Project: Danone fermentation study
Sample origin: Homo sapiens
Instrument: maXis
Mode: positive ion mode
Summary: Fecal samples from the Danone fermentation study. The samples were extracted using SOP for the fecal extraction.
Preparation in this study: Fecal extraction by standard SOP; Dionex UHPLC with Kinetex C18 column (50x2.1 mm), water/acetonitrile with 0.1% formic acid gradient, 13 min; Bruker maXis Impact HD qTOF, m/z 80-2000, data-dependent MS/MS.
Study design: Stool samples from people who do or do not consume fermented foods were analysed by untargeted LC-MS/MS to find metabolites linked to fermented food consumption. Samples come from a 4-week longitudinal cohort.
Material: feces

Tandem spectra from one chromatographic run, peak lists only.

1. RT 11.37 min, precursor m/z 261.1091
139.076 | 6;
160.934 | 4;
175.925 | 4;
209.948 | 4;
211.920 | 4;
217.076 | 5;
238.899 | 3;
239.983 | 5;
240.055 | 4;
245.924 | 8;
250.933 | 5;
261.111 | 100

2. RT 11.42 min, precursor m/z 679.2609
149.055 | 7;
195.010 | 7;
222.098 | 7;
306.831 | 5;
337.103 | 30;
338.107 | 11;
338.886 | 6;
359.850 | 6;
365.085 | 5;
365.137 | 100;
366.138 | 13;
367.140 | 6;
395.933 | 6;
405.797 | 8;
411.819 | 6;
429.886 | 7;
430.698 | 6;
442.982 | 7;
467.755 | 4;
520.221 | 6;
538.723 | 7;
549.753 | 4;
557.686 | 8;
578.700 | 5;
584.725 | 7;
587.229 | 6;
590.324 | 7;
630.667 | 5;
637.358 | 4;
637.690 | 8;
640.023 | 4;
640.314 | 5;
645.591 | 4;
654.944 | 6;
655.935 | 5;
659.695 | 4

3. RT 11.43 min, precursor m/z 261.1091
105.032 | 11;
113.100 | 10;
143.111 | 5;
154.942 | 6;
167.000 | 5;
185.050 | 7;
212.936 | 10;
218.929 | 5;
224.944 | 10;
229.003 | 5;
231.051 | 5;
238.915 | 8;
241.008 | 8;
249.164 | 9;
255.050 | 9;
256.937 | 5;
261.112 | 100

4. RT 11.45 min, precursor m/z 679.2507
105.030 | 5;
160.993 | 6;
201.889 | 8;
337.105 | 30;
339.220 | 6;
365.141 | 100;
366.146 | 23;
367.149 | 6;
368.159 | 7;
377.895 | 8;
469.905 | 5;
476.719 | 5;
481.856 | 5;
482.734 | 5;
494.855 | 5;
512.903 | 4;
514.932 | 4;
530.760 | 5;
540.737 | 5;
550.492 | 5;
560.900 | 6;
562.692 | 7;
584.645 | 6;
611.288 | 9;
654.714 | 5;
677.108 | 6

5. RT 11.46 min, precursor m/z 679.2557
149.063 | 5;
163.079 | 8;
181.040 | 11;
327.910 | 5;
328.822 | 4;
337.104 | 46;
338.107 | 26;
340.311 | 4;
365.059 | 4;
365.138 | 100;
365.176 | 6;
366.137 | 21;
367.143 | 9;
397.914 | 4;
404.815 | 6;
406.850 | 4;
422.852 | 11;
476.127 | 6;
488.942 | 6;
494.651 | 5;
496.771 | 5;
510.720 | 5;
520.208 | 9;
523.724 | 5;
524.831 | 4;
530.635 | 6;
620.190 | 6;
636.859 | 5;
645.307 | 8;
656.895 | 4;
656.978 | 4;
663.035 | 4;
669.221 | 5

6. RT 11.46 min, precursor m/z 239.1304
95.051 | 4;
95.083 | 6;
105.034 | 29;
117.092 | 14;
149.063 | 8;
163.020 | 6;
163.074 | 100;
164.077 | 18;
168.995 | 10;
170.914 | 25;
171.922 | 11;
174.908 | 4;
175.919 | 5;
178.946 | 5;
179.902 | 4;
180.907 | 6;
188.922 | 20;
200.871 | 4;
204.053 | 6;
209.948 | 6;
211.939 | 18;
215.912 | 13;
215.939 | 6;
216.920 | 10;
230.074 | 6;
234.872 | 5;
234.932 | 4;
239.131 | 6

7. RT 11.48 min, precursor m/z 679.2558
139.113 | 6;
164.074 | 6;
234.973 | 5;
251.048 | 8;
319.697 | 7;
337.102 | 52;
338.088 | 5;
338.111 | 8;
339.115 | 5;
365.135 | 100;
366.136 | 42;
368.764 | 6;
404.820 | 4;
407.017 | 7;
420.794 | 5;
463.314 | 6;
469.033 | 5;
484.779 | 6;
508.223 | 6;
510.309 | 7;
520.551 | 5;
545.699 | 6;
556.705 | 7;
566.730 | 5;
567.210 | 10;
589.400 | 5;
600.389 | 7;
602.874 | 10;
612.727 | 6;
617.161 | 5;
620.858 | 7;
632.497 | 6;
634.635 | 6;
643.660 | 7;
647.682 | 5;
663.664 | 5

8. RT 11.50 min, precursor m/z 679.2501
145.048 | 4;
238.929 | 5;
306.947 | 4;
317.886 | 5;
327.997 | 6;
337.107 | 71;
338.109 | 9;
338.874 | 3;
345.167 | 3;
362.991 | 3;
365.135 | 100;
366.142 | 22;
422.779 | 3;
438.069 | 3;
473.243 | 5;
477.879 | 3;
524.384 | 6;
537.857 | 3;
547.373 | 4;
549.642 | 4;
584.902 | 3;
589.750 | 4;
592.959 | 3;
614.725 | 3;
615.742 | 3;
616.922 | 4;
619.199 | 4;
619.876 | 3;
626.646 | 3;
627.291 | 8;
633.660 | 4;
635.665 | 4;
639.623 | 3;
640.015 | 4;
645.781 | 5;
657.614 | 3

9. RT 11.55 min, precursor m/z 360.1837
105.032 | 15;
106.036 | 2;
149.064 | 6;
163.052 | 7;
163.075 | 100;
164.079 | 14;
198.892 | 2;
228.892 | 4;
238.884 | 2;
250.839 | 2;
261.083 | 2;
262.907 | 3;
296.863 | 6;
314.879 | 6;
334.814 | 2;
337.884 | 2;
338.338 | 3;
345.386 | 2

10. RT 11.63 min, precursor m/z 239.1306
89.056 | 3;
105.033 | 47;
105.052 | 6;
106.029 | 3;
117.086 | 5;
123.044 | 3;
132.975 | 3;
134.971 | 3;
149.059 | 3;
150.985 | 8;
153.992 | 2;
155.968 | 4;
160.941 | 2;
162.895 | 3;
162.986 | 3;
163.075 | 100;
164.076 | 10;
170.919 | 3;
171.925 | 4;
178.949 | 3;
187.914 | 4;
191.003 | 3;
193.931 | 3;
199.005 | 3;
208.032 | 3;
210.951 | 3;
211.939 | 7;
214.931 | 3;
215.028 | 3;
216.909 | 4;
217.053 | 3;
225.939 | 5;
226.914 | 4;
233.918 | 13;
235.035 | 4;
237.004 | 5

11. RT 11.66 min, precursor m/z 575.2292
105.020 | 8;
143.105 | 9;
149.059 | 6;
163.079 | 6;
229.075 | 6;
233.077 | 16;
234.082 | 11;
261.108 | 16;
262.107 | 14;
263.166 | 6;
294.997 | 10;
298.981 | 8;
310.081 | 6;
321.813 | 8;
337.108 | 98;
338.106 | 20;
365.036 | 9;
365.140 | 100;
366.088 | 8;
366.148 | 20;
367.070 | 12;
373.719 | 8;
375.046 | 7;
376.795 | 7;
376.842 | 9;
410.025 | 6;
410.090 | 9;
419.782 | 8;
473.028 | 7;
476.746 | 7;
506.433 | 12;
513.496 | 9;
526.756 | 7;
530.826 | 8;
562.864 | 8;
564.814 | 8

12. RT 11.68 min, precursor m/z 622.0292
120.997 | 10;
151.114 | 4;
212.912 | 4;
214.999 | 5;
227.982 | 5;
245.941 | 5;
283.036 | 5;
287.945 | 4;
288.930 | 10;
289.909 | 4;
290.929 | 4;
292.936 | 4;
307.154 | 4;
311.950 | 5;
322.810 | 5;
322.856 | 5;
337.103 | 6;
388.849 | 4;
415.970 | 8;
445.687 | 5;
475.912 | 9;
475.985 | 8;
476.997 | 4;
477.991 | 6;
530.684 | 5;
540.007 | 6;
540.754 | 5;
551.698 | 6;
558.025 | 9;
559.829 | 6;
560.734 | 4;
565.287 | 5;
595.423 | 7;
605.799 | 4;
610.699 | 5;
622.024 | 100

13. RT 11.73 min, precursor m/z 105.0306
77.037 | 76;
95.047 | 100

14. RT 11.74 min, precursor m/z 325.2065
99.979 | 76;
105.036 | 67;
106.035 | 48;
125.096 | 73;
182.979 | 48;
188.931 | 91;
192.890 | 100;
195.048 | 82;
203.110 | 48;
215.028 | 76;
233.939 | 61;
236.989 | 52;
245.862 | 85;
265.856 | 67;
267.884 | 73;
270.207 | 70;
274.909 | 82;
275.148 | 73;
289.261 | 79;
291.039 | 55;
293.164 | 48;
299.883 | 58;
321.796 | 70;
323.077 | 58

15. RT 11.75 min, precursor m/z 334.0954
105.032 | 9;
136.939 | 2;
149.060 | 100;
150.063 | 12

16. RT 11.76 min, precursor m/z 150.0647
95.053 | 9;
104.008 | 5;
105.034 | 100;
106.036 | 17;
117.064 | 7;
132.007 | 15;
140.952 | 11;
144.976 | 6;
150.062 | 77

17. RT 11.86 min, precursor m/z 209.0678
85.068 | 7;
105.035 | 29;
125.065 | 7;
144.039 | 8;
148.085 | 4;
149.060 | 100;
149.131 | 7;
169.003 | 6;
190.089 | 8;
191.144 | 11;
204.968 | 6

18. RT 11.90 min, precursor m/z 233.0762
105.033 | 11;
180.883 | 4;
192.981 | 2;
193.914 | 4;
197.016 | 4;
198.023 | 3;
202.901 | 2;
209.065 | 2;
210.927 | 5;
211.941 | 4;
233.079 | 100

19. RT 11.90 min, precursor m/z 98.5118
87.005 | 42;
96.009 | 100

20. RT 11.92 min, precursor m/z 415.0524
77.028 | 7;
85.099 | 5;
100.065 | 8;
101.072 | 8;
149.060 | 100;
150.063 | 14;
150.983 | 6;
154.943 | 5;
169.018 | 7;
197.014 | 7;
200.984 | 11;
201.985 | 6;
210.067 | 4;
232.008 | 5;
239.001 | 6;
267.005 | 5;
283.030 | 9;
284.032 | 6;
285.059 | 9;
315.129 | 7;
321.210 | 8;
337.099 | 6;
347.851 | 5;
369.870 | 7;
374.851 | 6;
390.832 | 8;
411.793 | 8

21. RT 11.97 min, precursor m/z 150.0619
103.954 | 9;
105.033 | 100;
107.040 | 5;
117.038 | 4;
122.019 | 17;
126.971 | 5;
131.929 | 4;
132.004 | 6;
148.098 | 7;
150.062 | 75

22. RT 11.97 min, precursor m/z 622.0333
125.990 | 5;
245.912 | 4;
245.943 | 5;
245.989 | 5;
256.018 | 4;
265.924 | 4;
269.942 | 7;
289.945 | 5;
292.917 | 4;
309.949 | 6;
310.841 | 4;
315.134 | 4;
316.872 | 6;
329.964 | 5;
337.100 | 4;
368.861 | 4;
386.801 | 4;
407.022 | 5;
413.981 | 7;
431.987 | 4;
468.805 | 7;
470.033 | 4;
492.819 | 5;
494.016 | 5;
520.879 | 4;
527.900 | 4;
540.012 | 6;
540.993 | 4;
553.627 | 5;
558.028 | 13;
575.973 | 4;
590.629 | 4;
595.309 | 5;
600.764 | 4;
603.656 | 4;
622.026 | 100

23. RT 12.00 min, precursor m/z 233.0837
105.033 | 11;
126.953 | 2;
170.870 | 2;
170.919 | 2;
180.004 | 4;
187.975 | 2;
191.935 | 2;
197.022 | 3;
203.996 | 2;
205.925 | 2;
209.065 | 8;
209.131 | 2;
210.940 | 3;
211.909 | 2;
211.954 | 2;
212.021 | 2;
215.020 | 2;
233.080 | 100

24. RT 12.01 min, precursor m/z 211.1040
105.033 | 50;
137.109 | 3;
149.059 | 100;
150.063 | 11;
191.067 | 3;
193.130 | 2;
199.048 | 3

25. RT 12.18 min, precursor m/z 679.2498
149.058 | 3;
150.057 | 5;
191.004 | 4;
201.159 | 4;
217.014 | 4;
234.088 | 3;
243.093 | 3;
279.883 | 4;
284.004 | 4;
296.050 | 4;
337.105 | 71;
337.709 | 3;
338.111 | 11;
339.094 | 4;
364.983 | 5;
365.134 | 100;
365.896 | 3;
366.135 | 17;
386.807 | 5;
409.813 | 3;
456.834 | 3;
481.079 | 4;
488.958 | 3;
495.916 | 5;
496.066 | 6;
497.261 | 3;
497.780 | 3;
500.747 | 3;
509.366 | 4;
554.501 | 3;
571.234 | 4;
576.671 | 3;
603.928 | 3;
618.330 | 4;
631.961 | 5;
674.145 | 4

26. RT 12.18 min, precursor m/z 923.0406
149.059 | 7;
175.996 | 6;
185.952 | 9;
228.913 | 5;
229.921 | 8;
232.921 | 5;
247.934 | 25;
248.917 | 10;
250.911 | 15;
261.108 | 6;
277.932 | 7;
299.926 | 9;
319.941 | 7;
320.893 | 5;
320.918 | 7;
320.992 | 5;
321.930 | 38;
328.970 | 7;
339.941 | 13;
341.936 | 11;
411.936 | 5;
431.945 | 7;
433.949 | 10;
451.953 | 10;
453.953 | 17;
543.958 | 8;
545.947 | 5;
546.956 | 6;
565.917 | 6;
565.964 | 24;
566.938 | 5;
657.965 | 13;
677.975 | 49;
678.971 | 11;
789.988 | 100;
790.990 | 10

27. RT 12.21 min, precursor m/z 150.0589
77.038 | 5;
95.050 | 5;
105.032 | 100;
106.034 | 11;
112.988 | 7;
126.972 | 4;
131.910 | 4;
140.952 | 6;
150.061 | 57

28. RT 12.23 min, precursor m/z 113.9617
74.977 | 8;
86.072 | 7;
88.950 | 5;
90.946 | 100;
91.948 | 9;
100.942 | 11;
108.956 | 41;
113.963 | 85

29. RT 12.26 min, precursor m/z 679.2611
105.031 | 6;
106.032 | 3;
149.056 | 5;
161.134 | 3;
243.096 | 3;
293.038 | 3;
297.131 | 4;
337.104 | 93;
338.110 | 11;
341.264 | 5;
347.122 | 4;
362.984 | 3;
365.010 | 3;
365.063 | 3;
365.139 | 100;
366.141 | 37;
367.147 | 7;
379.951 | 4;
395.103 | 5;
424.510 | 5;
436.096 | 4;
442.795 | 3;
489.159 | 3;
501.848 | 3;
522.728 | 3;
533.905 | 4;
539.388 | 5;
580.715 | 4;
580.875 | 4;
610.335 | 5;
621.557 | 5;
632.404 | 4;
637.360 | 3;
637.739 | 3;
665.410 | 3;
677.307 | 3

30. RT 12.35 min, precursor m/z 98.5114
80.972 | 14;
87.003 | 100;
87.070 | 13;
88.005 | 13;
95.010 | 12;
96.008 | 61

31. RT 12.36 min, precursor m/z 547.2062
105.032 | 6;
115.958 | 7;
118.981 | 4;
145.046 | 4;
147.173 | 3;
197.016 | 4;
222.852 | 5;
233.080 | 14;
237.962 | 3;
239.013 | 4;
329.008 | 3;
337.067 | 6;
337.107 | 100;
338.074 | 7;
338.106 | 25;
339.114 | 10;
347.023 | 3;
352.734 | 3;
355.823 | 5;
371.103 | 4;
415.084 | 3;
424.879 | 3;
425.893 | 3;
442.439 | 3;
451.054 | 3;
467.574 | 3;
489.101 | 4;
489.990 | 3;
500.223 | 3;
502.880 | 3;
504.074 | 3;
526.506 | 5;
526.953 | 4;
527.000 | 11;
527.390 | 4;
538.512 | 4

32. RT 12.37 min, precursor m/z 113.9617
90.947 | 64;
95.085 | 4;
100.032 | 6;
100.943 | 29;
101.941 | 7;
108.957 | 13;
113.963 | 100

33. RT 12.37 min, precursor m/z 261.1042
105.043 | 41;
149.010 | 35;
187.110 | 51;
187.140 | 43;
190.951 | 47;
209.064 | 43;
213.037 | 47;
226.150 | 33;
232.919 | 39;
237.003 | 57;
239.071 | 43;
249.037 | 39;
256.043 | 100

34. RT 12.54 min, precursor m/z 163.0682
105.032 | 100;
106.035 | 14;
106.947 | 8;
116.965 | 16;
128.050 | 16;
136.946 | 9;
139.987 | 15;
144.007 | 14

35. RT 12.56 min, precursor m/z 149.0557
87.003 | 8;
88.977 | 7;
105.033 | 100;
106.038 | 10;
111.967 | 6;
113.962 | 7;
122.021 | 5;
125.017 | 6

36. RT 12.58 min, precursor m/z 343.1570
77.038 | 3;
105.034 | 25;
141.022 | 2;
149.065 | 5;
163.075 | 100;
164.080 | 13;
198.015 | 3;
239.003 | 3;
283.069 | 2;
285.026 | 4;
305.859 | 2;
319.873 | 3;
341.253 | 2

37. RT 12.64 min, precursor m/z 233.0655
98.985 | 19;
105.033 | 100;
136.931 | 17;
154.991 | 23;
163.077 | 12;
174.134 | 16;
179.000 | 40;
188.072 | 20;
207.033 | 19;
209.064 | 23;
211.939 | 19;
216.024 | 13;
217.112 | 16

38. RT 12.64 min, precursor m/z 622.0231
185.054 | 7;
243.896 | 8;
245.939 | 6;
267.934 | 9;
274.931 | 6;
285.945 | 6;
293.077 | 8;
311.004 | 6;
312.108 | 10;
330.997 | 6;
337.101 | 6;
353.957 | 9;
364.958 | 8;
374.057 | 7;
391.971 | 7;
396.777 | 7;
399.092 | 6;
416.971 | 12;
422.778 | 6;
427.986 | 8;
473.051 | 8;
474.999 | 11;
476.004 | 11;
527.341 | 6;
528.174 | 6;
534.391 | 7;
536.634 | 7;
539.997 | 7;
541.025 | 6;
545.421 | 7;
546.080 | 7;
555.210 | 6;
561.429 | 8;
574.378 | 8;
577.983 | 6;
622.030 | 100

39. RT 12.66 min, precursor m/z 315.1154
105.033 | 11;
149.060 | 100;
150.064 | 12

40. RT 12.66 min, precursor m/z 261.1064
105.035 | 53;
139.076 | 87;
184.976 | 83;
185.051 | 63;
192.893 | 100;
215.025 | 73;
215.928 | 87;
225.058 | 73;
241.182 | 87;
249.034 | 73
